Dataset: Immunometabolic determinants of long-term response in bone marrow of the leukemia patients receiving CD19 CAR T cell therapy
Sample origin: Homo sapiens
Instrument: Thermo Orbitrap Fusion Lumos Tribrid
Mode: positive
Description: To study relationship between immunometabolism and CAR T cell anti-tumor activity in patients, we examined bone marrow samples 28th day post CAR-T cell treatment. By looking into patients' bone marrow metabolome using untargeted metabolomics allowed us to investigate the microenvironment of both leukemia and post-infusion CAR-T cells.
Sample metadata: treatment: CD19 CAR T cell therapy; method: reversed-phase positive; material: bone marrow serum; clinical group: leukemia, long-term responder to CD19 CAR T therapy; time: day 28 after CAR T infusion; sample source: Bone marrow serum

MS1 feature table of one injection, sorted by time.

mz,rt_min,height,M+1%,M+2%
125.986,0.41,1.6e6,-,-
139.987,0.41,7.7e5,-,-
126.136,0.44,8.5e5,-,-
145.050,0.45,8.1e5,-,-
113.964,0.48,3.1e6,-,-
140.982,0.48,2.1e6,-,-
128.951,0.48,1.6e6,-,-
125.986,0.49,1.6e6,-,-
126.136,0.49,7.5e5,7,-
130.008,0.52,1.3e6,-,-
126.136,0.53,8.8e5,-,-
145.049,0.53,7.9e5,-,-
130.966,0.57,1.2e6,-,-
126.136,0.59,8.7e5,-,-
145.050,0.59,7.6e5,-,-
235.181,0.60,2.9e6,-,-
135.945,0.62,7.5e5,-,-
126.136,0.64,7.8e5,-,-
125.986,0.65,1.6e6,-,-
130.008,0.67,1.2e6,-,-
130.008,0.70,1.2e6,-,-
195.123,0.71,1.6e6,-,-
137.987,0.73,2.8e6,-,-
204.928,0.73,7.5e5,-,-
357.067,0.74,8.3e5,26,-
145.049,0.75,9.0e5,-,-
135.945,0.76,7.7e5,-,-
130.966,0.78,1.1e6,-,-
144.961,0.78,8.9e5,-,-
132.998,0.81,8.7e5,-,-
123.040,0.81,8.0e5,-,-
125.986,0.82,4.2e6,-,-
152.036,0.82,1.4e6,11,-
143.997,0.82,8.7e5,-,-
102.970,0.82,7.1e5,-,-
111.012,0.82,6.9e5,-,-
138.986,0.84,2.2e6,6,-
128.951,0.84,1.4e6,-,-
235.952,0.84,1.1e6,21,66
123.040,0.84,7.9e5,-,-
355.070,0.85,5.0e6,28,-
263.947,0.85,1.4e6,22,23
100.024,0.85,1.0e6,-,-
129.020,0.86,3.0e6,9,5
105.003,0.86,1.5e6,-,-
156.014,0.86,1.2e6,12,15
132.998,0.86,1.0e6,16,19
145.050,0.87,7.9e5,-,-
102.970,0.87,7.6e5,-,-
115.086,0.88,9.3e5,-,-
295.150,0.89,1.1e6,-,-
244.915,0.90,9.1e5,-,-
204.957,0.91,2.5e6,-,-
288.922,0.91,1.8e6,-,-
424.896,0.91,1.6e6,-,-
312.902,0.91,8.3e5,-,-
380.890,0.91,8.2e5,-,-
220.935,0.91,8.1e5,-,-
680.869,0.93,4.6e6,31,16
408.920,0.93,4.5e6,17,12
748.856,0.93,4.4e6,23,17
884.831,0.93,3.6e6,32,16
544.894,0.93,3.3e6,21,21
340.932,0.93,3.1e6,17,-
657.873,0.93,2.4e6,29,-
691.866,0.93,2.3e6,30,-
759.854,0.93,2.3e6,-,-
827.841,0.93,2.0e6,-,-
963.816,0.93,1.8e6,-,-
764.833,0.93,1.7e6,-,-
628.858,0.93,1.3e6,52,-
631.867,0.93,1.2e6,-,-
560.870,0.93,1.1e6,-,-
828.343,0.93,9.3e5,-,-
692.368,0.93,8.7e5,80,-
612.882,0.94,4.1e6,24,19
816.844,0.94,3.9e6,32,21
476.907,0.94,3.5e6,-,-
952.818,0.94,2.4e6,29,-
725.860,0.94,2.3e6,42,-
929.822,0.94,1.9e6,35,-
861.835,0.94,1.9e6,46,-
623.879,0.94,1.8e6,-,-
801.835,0.94,1.7e6,-,-
835.828,0.94,1.6e6,33,-
1020.806,0.94,1.5e6,-,-
733.848,0.94,1.4e6,-,-
696.846,0.94,1.2e6,-,-
492.883,0.94,1.2e6,-,-
1031.803,0.94,1.1e6,-,-
589.885,0.94,9.5e5,-,-
930.324,0.94,9.4e5,73,-
900.806,0.94,9.3e5,-,-
356.909,0.94,8.8e5,-,-
597.874,0.94,8.4e5,-,-
1107.777,0.94,7.2e5,-,-
998.810,0.94,7.1e5,-,-
793.848,0.95,1.9e6,50,-
767.841,0.95,1.7e6,36,-
895.828,0.95,1.5e6,-,-
